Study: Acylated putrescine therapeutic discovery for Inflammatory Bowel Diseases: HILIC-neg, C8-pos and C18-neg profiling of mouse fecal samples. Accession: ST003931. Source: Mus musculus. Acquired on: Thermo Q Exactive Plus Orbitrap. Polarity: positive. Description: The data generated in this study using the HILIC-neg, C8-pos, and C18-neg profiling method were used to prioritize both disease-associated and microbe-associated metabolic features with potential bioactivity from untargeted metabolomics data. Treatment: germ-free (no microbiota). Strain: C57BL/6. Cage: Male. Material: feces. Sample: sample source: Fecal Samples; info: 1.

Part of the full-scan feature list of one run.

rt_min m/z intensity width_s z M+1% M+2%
4.96 285.206 2.3e5 4 - - -
4.96 395.296 1.8e5 5 - - -
4.96 421.335 1.0e6 5 1 18 -
4.96 381.280 5.7e5 5 1 22 -
4.96 644.959 5.5e5 6 - - -
4.96 403.284 4.2e5 3 - - -
4.96 747.593 4.2e5 4 - - -
4.96 688.483 3.9e5 3 - - -
4.96 740.996 3.2e5 5 2 98 -
4.96 299.221 2.6e5 4 - - -
4.96 255.195 2.4e5 3 - - -
4.96 752.584 2.2e5 4 - - -
4.96 223.064 2.1e5 4 - - -
4.96 278.233 1.9e5 22 - - -
4.96 387.229 1.8e5 3 - - -
4.96 510.274 1.8e5 6 - - -
4.96 489.280 1.7e5 4 - - -
4.96 425.287 1.6e5 4 - - -
4.96 231.159 1.6e5 4 - - -
4.97 445.253 1.1e6 5 - - -
4.97 265.252 1.1e6 4 1 25 -
4.97 507.224 9.2e5 5 - - -
4.97 453.252 7.8e5 5 1 29 -
4.97 717.546 6.6e5 2 1 65 -
4.97 755.503 6.5e5 4 1 54 -
4.97 273.206 3.4e5 4 - - -
4.97 247.242 3.0e5 3 - - -
4.97 229.143 2.9e5 3 - - -
4.97 444.313 2.7e5 5 - - -
4.97 313.237 1.9e5 4 - - -
4.97 295.263 1.8e5 8 - - -
4.97 536.892 1.7e5 3 - - -
4.97 425.266 8.0e5 5 - - -
4.97 793.513 6.6e5 3 - - -
4.97 666.471 6.2e5 6 - - -
4.97 432.396 4.2e5 3 - - -
4.97 259.190 3.4e5 5 - - -
4.97 319.263 3.2e5 3 - - -
4.97 403.305 2.9e5 6 - - -
4.97 245.761 2.6e5 4 - - -
